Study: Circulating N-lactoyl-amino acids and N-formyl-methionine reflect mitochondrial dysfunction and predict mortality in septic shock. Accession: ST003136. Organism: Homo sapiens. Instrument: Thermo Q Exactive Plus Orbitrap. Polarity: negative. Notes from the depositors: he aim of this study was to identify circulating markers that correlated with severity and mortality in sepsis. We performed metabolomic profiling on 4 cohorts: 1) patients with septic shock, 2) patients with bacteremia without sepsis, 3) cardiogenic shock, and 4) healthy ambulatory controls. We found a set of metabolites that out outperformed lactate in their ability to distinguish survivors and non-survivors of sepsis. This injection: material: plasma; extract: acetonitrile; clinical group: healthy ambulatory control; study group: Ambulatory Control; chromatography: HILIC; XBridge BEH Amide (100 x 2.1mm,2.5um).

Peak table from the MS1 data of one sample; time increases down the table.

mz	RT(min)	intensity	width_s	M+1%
222.968	3.85	9.8e4	20	-
401.183	3.85	8.7e4	6	-
117.929	3.85	8.5e4	9	-
239.129	3.85	6.7e4	9	-
209.934	3.85	6.1e4	10	-
215.015	3.85	6.0e4	10	-
275.036	3.85	6.0e4	18	-
132.946	3.85	5.7e4	19	-
192.912	3.85	5.2e4	10	-
231.046	3.85	5.0e4	8	-
328.002	3.85	4.7e4	10	-
114.056	3.85	4.7e4	27	-
219.037	3.87	3.4e5	9	-
267.074	3.87	2.7e5	6	-
147.047	3.87	2.2e5	9	-
355.068	3.87	1.8e5	8	-
249.061	3.87	1.7e5	9	-
298.043	3.87	1.6e5	6	-
175.025	3.87	1.5e5	16	-
278.975	3.87	1.4e5	15	-
303.050	3.87	1.4e5	6	-
195.906	3.87	1.4e5	9	-
267.124	3.87	1.4e5	9	-
226.024	3.87	1.3e5	9	-
322.007	3.87	1.3e5	5	-
258.992	3.87	1.3e5	5	-
261.001	3.87	1.2e5	6	-
167.035	3.87	1.0e5	6	-
221.035	3.87	9.7e4	9	-
302.644	3.87	9.4e4	8	-
259.076	3.87	8.7e4	5	-
354.072	3.87	8.7e4	6	-
248.064	3.87	8.7e4	10	-
296.644	3.87	8.4e4	9	-
253.942	3.87	8.3e4	43	-
269.032	3.87	7.4e4	7	-
372.050	3.87	7.2e4	5	-
142.087	3.87	7.1e4	10	-
146.051	3.87	6.6e4	6	-
332.077	3.87	6.2e4	5	-
173.968	3.87	5.8e4	25	-
221.067	3.87	5.6e4	19	-
356.916	3.87	4.9e4	40	-
156.044	3.87	4.9e4	9	-
259.113	3.87	4.5e4	5	-
308.644	3.87	4.4e4	11	-
199.007	3.87	4.2e4	11	-
112.896	3.87	4.0e4	14	-
153.869	3.87	3.6e4	13	-
237.066	3.87	3.4e4	6	-
257.925	3.87	3.3e4	9	-
217.012	3.87	3.2e4	8	-
201.027	3.89	5.6e5	13	20
158.021	3.89	4.1e5	13	-
162.843	3.89	3.9e5	11	-
276.978	3.89	3.7e5	14	-
115.015	3.89	3.7e5	15	-
345.156	3.89	3.4e5	8	19
269.067	3.89	3.4e5	6	-
164.840	3.89	3.3e5	11	-
197.808	3.89	3.1e5	11	-
343.995	3.89	2.6e5	11	-
195.811	3.89	2.4e5	11	-
212.840	3.89	2.3e5	14	-
308.078	3.89	1.7e5	5	-
157.037	3.89	1.7e5	14	-
231.028	3.89	1.6e5	14	-
186.077	3.89	1.6e5	10	-
199.805	3.89	1.6e5	11	-
200.987	3.89	1.3e5	16	-
371.105	3.89	1.2e5	13	-
166.836	3.89	1.2e5	11	-
283.637	3.89	1.2e5	6	-
300.182	3.89	1.2e5	5	-
275.982	3.89	1.1e5	13	-
169.834	3.89	9.9e4	18	-
128.999	3.89	8.8e4	9	-
173.057	3.89	8.2e4	13	-
167.837	3.89	8.1e4	16	-
171.114	3.89	7.5e4	8	-
381.133	3.89	7.2e4	8	-
114.031	3.89	6.7e4	11	-
130.996	3.89	6.6e4	8	-
277.978	3.89	6.5e4	15	-
161.842	3.89	6.2e4	11	-
87.020	3.89	5.9e4	24	-
289.637	3.89	5.7e4	10	-
155.046	3.89	5.7e4	16	-
171.832	3.89	5.6e4	13	-
168.832	3.89	5.6e4	8	-
92.899	3.89	5.3e4	14	-
159.845	3.89	5.0e4	11	-
222.991	3.89	4.9e4	15	-
398.105	3.89	4.1e4	15	-
135.971	3.89	4.1e4	10	-
268.801	3.91	6.8e5	13	-
152.884	3.91	6.4e5	16	-
150.887	3.91	6.0e5	16	-
525.271	3.91	5.9e5	6	32
255.161	3.91	5.7e5	10	13
227.129	3.91	4.8e5	6	13
210.843	3.91	4.6e5	14	-
266.804	3.91	4.5e5	13	-
208.845	3.91	3.2e5	13	-
147.066	3.91	2.7e5	8	-
168.030	3.91	2.4e5	5	-
439.044	3.91	2.4e5	5	-
154.881	3.91	2.2e5	15	-
269.051	3.91	2.1e5	8	-
328.757	3.91	1.7e5	11	-
272.796	3.91	1.7e5	13	-
196.038	3.91	1.7e5	5	-
261.088	3.91	1.7e5	6	-
476.183	3.91	1.3e5	11	28
291.137	3.91	1.2e5	8	-
189.034	3.91	1.1e5	5	-
124.040	3.91	1.1e5	9	-
267.161	3.91	1.0e5	14	-
342.734	3.91	9.0e4	10	-
191.067	3.91	8.8e4	11	-
294.994	3.91	8.5e4	10	-
226.817	3.91	7.4e4	14	-
233.025	3.91	6.3e4	14	-
298.166	3.91	6.0e4	8	-
502.633	3.91	5.9e4	9	-
148.991	3.91	5.9e4	16	-
214.837	3.91	5.7e4	10	-
166.861	3.91	5.7e4	17	-
177.023	3.91	5.7e4	8	-
92.931	3.91	5.7e4	15	-
170.833	3.91	5.3e4	11	-
518.607	3.91	5.3e4	8	-
303.137	3.91	5.2e4	8	-
460.648	3.91	5.1e4	9	-
388.713	3.91	5.0e4	8	-
355.104	3.91	4.9e4	5	-
277.097	3.91	4.8e4	19	-
268.054	3.91	4.3e4	6	-
504.630	3.91	4.3e4	6	-
458.651	3.91	4.2e4	8	-
228.814	3.91	4.0e4	11	-
270.798	3.93	4.9e5	13	-
225.063	3.93	3.7e5	6	-
241.145	3.93	3.0e5	8	-
98.967	3.93	2.9e5	20	-
326.760	3.93	2.0e5	13	-
284.775	3.93	1.9e5	14	-
325.081	3.93	1.9e5	8	-
286.772	3.93	1.6e5	13	-
293.176	3.93	1.5e5	16	-
130.957	3.93	1.4e5	10	-
282.778	3.93	1.2e5	14	-
265.121	3.93	1.2e5	5	-
324.763	3.93	1.1e5	10	-
386.716	3.93	1.0e5	10	-
176.961	3.93	9.8e4	19	-
330.754	3.93	8.3e4	10	-
175.001	3.93	7.8e4	9	-
329.153	3.93	7.7e4	11	-
173.046	3.93	6.8e4	19	-
402.690	3.93	6.2e4	10	-
134.047	3.93	6.2e4	20	-
361.224	3.93	5.8e4	6	-
170.046	3.93	5.8e4	9	-
500.636	3.93	5.7e4	6	-
171.078	3.93	5.6e4	11	-
400.692	3.93	5.3e4	11	-
446.671	3.93	5.0e4	9	-
327.079	3.93	4.6e4	5	-
462.646	3.93	3.6e4	8	-
160.062	3.95	6.9e5	6	-
191.020	3.95	5.7e5	10	-
330.919	3.95	4.5e5	11	26
99.046	3.95	4.2e5	6	-
173.004	3.95	2.1e5	9	-
279.099	3.95	2.1e5	5	-
184.062	3.95	1.4e5	11	-
329.923	3.95	1.3e5	11	-
384.719	3.95	8.4e4	10	-
273.092	3.95	8.0e4	10	-
309.056	3.95	7.9e4	5	-
344.731	3.95	7.6e4	10	-
444.674	3.95	6.8e4	10	-
224.819	3.95	6.2e4	11	-
288.770	3.95	5.9e4	13	-
236.057	3.95	5.7e4	6	-
340.737	3.95	5.3e4	9	-
126.056	3.95	3.3e4	9	-
215.068	3.97	2.4e5	14	-
118.918	3.97	1.6e5	14	-
326.089	3.97	1.2e5	5	-
247.987	3.97	6.6e4	4	-
442.677	3.97	5.9e4	10	-
153.019	3.97	4.5e4	5	-
199.805	4.00	6.3e5	5	-
131.071	4.00	3.2e5	6	-
151.051	4.00	5.3e4	5	-
209.013	4.02	1.6e5	5	-
187.073	4.02	8.4e4	5	-
185.022	4.02	7.2e4	9	-
227.104	4.04	5.8e5	5	-
243.018	4.04	3.4e5	6	-
147.030	4.04	2.4e5	13	-
182.032	4.04	1.5e5	27	-
156.013	4.04	1.5e5	64	-
119.017	4.04	1.4e5	19	-
436.914	4.04	1.4e5	8	-
443.157	4.04	8.7e4	7	-
127.001	4.04	7.6e4	17	-
188.057	4.06	6.3e5	6	-
239.060	4.06	5.9e5	6	-
539.250	4.06	4.5e5	6	-
319.000	4.06	4.4e5	8	-
121.030	4.06	4.0e5	125	-
165.019	4.06	4.0e5	6	-
116.051	4.06	3.5e5	6	-
320.997	4.06	3.2e5	8	-
93.035	4.06	2.7e5	6	-
376.959	4.06	2.6e5	8	-
487.113	4.06	2.3e5	5	-
241.057	4.06	1.5e5	7	-
434.917	4.06	1.3e5	9	-
142.910	4.06	1.2e5	29	-
238.055	4.06	1.2e5	12	-
394.930	4.06	1.1e5	7	-
204.080	4.06	1.1e5	5	-
142.066	4.06	9.3e4	5	-
266.044	4.06	8.5e4	5	-
336.971	4.06	7.1e4	6	-
92.005	4.08	5.0e5	9	-
273.986	4.08	3.5e5	11	-
378.956	4.08	2.0e5	10	-
400.098	4.08	1.9e5	5	-
274.003	4.08	1.8e5	5	-
291.000	4.08	1.5e5	12	-
334.974	4.08	1.4e5	10	-
235.045	4.08	1.3e5	7	-
277.015	4.10	3.3e5	8	-
270.975	4.10	3.0e5	11	-
149.993	4.10	2.9e5	5	-
114.024	4.10	1.9e5	8	-
272.098	4.10	1.8e5	7	-
140.913	4.10	1.7e5	29	-
342.066	4.10	1.6e5	6	-
247.063	4.10	1.3e5	13	-
99.020	4.10	1.3e5	111	-
339.056	4.10	1.0e5	8	-
305.009	4.10	1.0e5	6	-
282.034	4.10	9.7e4	7	-
272.989	4.10	9.7e4	9	-
262.986	4.10	9.5e4	9	-
196.008	4.10	8.2e4	13	-
263.092	4.12	7.2e5	7	-
118.031	4.12	7.0e5	9	-
221.012	4.12	6.8e5	6	-
185.076	4.12	6.8e5	6	-
174.038	4.12	6.3e5	12	-
71.014	4.12	5.5e5	8	-
291.996	4.12	4.9e5	12	16
276.077	4.12	4.8e5	8	-
196.048	4.12	4.7e5	6	-
93.039	4.12	4.6e5	7	-
131.035	4.12	4.2e5	8	-
87.045	4.12	4.2e5	26	-
425.147	4.12	4.0e5	6	-
279.087	4.12	3.9e5	11	-
283.030	4.12	3.7e5	8	-
195.066	4.12	2.8e5	7	-
351.111	4.12	2.5e5	7	-
117.034	4.12	1.8e5	8	-
335.116	4.12	1.5e5	6	-
269.088	4.12	1.3e5	6	-
220.022	4.12	1.2e5	5	-
125.001	4.12	1.1e5	8	-
158.061	4.12	1.1e5	9	-
343.067	4.12	9.8e4	8	-
279.013	4.12	9.3e4	8	-
380.953	4.12	9.1e4	8	-
286.022	4.12	8.7e4	9	-
148.980	4.12	8.5e4	9	-
269.979	4.12	7.3e4	9	-
115.020	4.14	6.5e5	8	-
206.067	4.14	4.9e5	7	-
288.986	4.14	4.9e5	11	-
74.024	4.14	4.0e5	8	-
428.157	4.14	3.0e5	6	-
367.105	4.14	2.0e5	9	-
356.070	4.14	2.0e5	8	-
222.031	4.14	1.9e5	5	-
303.012	4.14	1.6e5	11	-
287.990	4.14	1.5e5	12	-
328.151	4.14	1.4e5	3	-
328.140	4.14	1.3e5	5	-
146.061	4.14	1.2e5	7	-
217.061	4.14	8.4e4	8	-
259.013	4.14	7.5e4	11	-
132.027	4.14	7.2e4	13	-
209.067	4.14	6.6e4	14	-
207.078	4.15	5.8e5	7	-
205.078	4.15	5.8e5	6	-
171.028	4.15	5.7e5	12	-
202.068	4.15	5.6e5	6	-
117.056	4.15	2.5e5	12	-
359.081	4.15	2.4e5	8	-
160.040	4.15	2.2e5	9	-
144.046	4.15	1.9e5	11	-
515.271	4.15	1.9e5	4	-
151.990	4.15	1.1e5	9	-
84.009	4.15	1.0e5	16	-
246.075	4.15	9.8e4	6	-
218.049	4.15	9.2e4	6	-
171.103	4.15	8.2e4	24	-
471.245	4.17	4.4e5	6	26
146.983	4.17	2.2e5	11	-
147.066	4.17	1.8e5	9	-
215.010	4.17	1.4e5	259	-
627.375	4.17	1.1e5	9	-
204.030	4.17	9.4e4	18	-
201.802	4.19	1.6e5	9	-
250.073	4.19	1.1e5	14	-
326.088	4.19	9.9e4	4	-
284.775	4.19	8.8e4	9	-
157.087	4.19	8.3e4	12	-
192.998	4.19	7.2e4	8	-
131.071	4.19	6.7e4	16	-
175.061	4.19	6.4e4	6	-
132.868	4.19	5.5e4	11	-
282.778	4.19	5.1e4	7	-
328.757	4.19	4.7e4	9	-
145.051	4.19	4.7e4	19	-
134.897	4.19	4.5e4	16	-
324.763	4.19	4.0e4	7	-
221.006	4.21	3.7e5	7	-
290.068	4.21	1.6e5	5	-
121.944	4.21	1.4e5	25	-
336.658	4.21	1.3e5	8	-
278.965	4.21	9.5e4	6	-
463.196	4.21	7.9e4	5	-
331.033	4.21	6.8e4	6	-
167.013	4.21	6.2e4	5	-
202.072	4.21	6.0e4	8	-
97.030	4.21	5.7e4	8	-
132.921	4.21	5.3e4	24	-
343.995	4.21	4.8e4	8	-
313.057	4.21	4.4e4	6	-
398.104	4.21	3.9e4	5	-
233.155	4.21	2.9e4	47	-
159.078	4.23	5.1e5	5	-
119.947	4.23	3.9e5	27	-
129.019	4.23	3.9e5	9	-
98.949	4.23	3.6e5	45	-
190.072	4.23	3.3e5	5	-
203.072	4.23	2.4e5	6	-
99.009	4.23	2.1e5	7	-
225.113	4.23	2.0e5	9	15
200.061	4.23	2.0e5	8	-
223.098	4.23	1.9e5	6	-
146.966	4.23	1.9e5	8	-
157.051	4.23	1.7e5	7	-
419.169	4.23	1.7e5	5	-
167.932	4.23	1.5e5	15	-
187.038	4.23	1.5e5	5	-
173.057	4.23	1.4e5	6	-
100.946	4.23	1.3e5	43	-
338.089	4.23	1.1e5	6	-
122.025	4.23	1.1e5	56	-
174.017	4.23	8.6e4	5	-
397.125	4.23	8.6e4	5	-
250.982	4.23	7.8e4	7	-
232.976	4.23	7.4e4	7	-
252.089	4.23	6.8e4	6	-
127.040	4.23	6.7e4	7	-
187.019	4.23	6.7e4	9	-
177.016	4.23	5.6e4	5	-
173.004	4.23	4.9e4	11	-
674.321	4.23	4.7e4	6	-
284.268	4.23	4.2e4	17	-
169.929	4.23	4.2e4	6	-
113.061	4.23	4.0e4	12	-
208.935	4.25	5.8e5	7	-
212.091	4.25	4.3e5	6	-
194.906	4.25	4.0e5	9	-
133.051	4.25	3.9e5	7	-
158.082	4.25	3.5e5	7	-
186.077	4.25	2.5e5	7	-
210.932	4.25	2.3e5	7	-
330.919	4.25	1.6e5	6	-
151.061	4.25	1.1e5	6	-
312.909	4.25	8.0e4	6	-
170.080	4.25	7.9e4	7	-
332.916	4.25	7.8e4	5	-
251.129	4.25	7.7e4	6	-
229.048	4.25	7.1e4	7	-
195.906	4.25	6.9e4	8	-
181.001	4.25	6.8e4	16	-
209.934	4.25	6.1e4	7	-
254.016	4.25	5.1e4	5	-
314.907	4.25	4.5e4	13	-
170.833	4.25	3.0e4	7	-
97.041	4.27	3.9e5	68	-
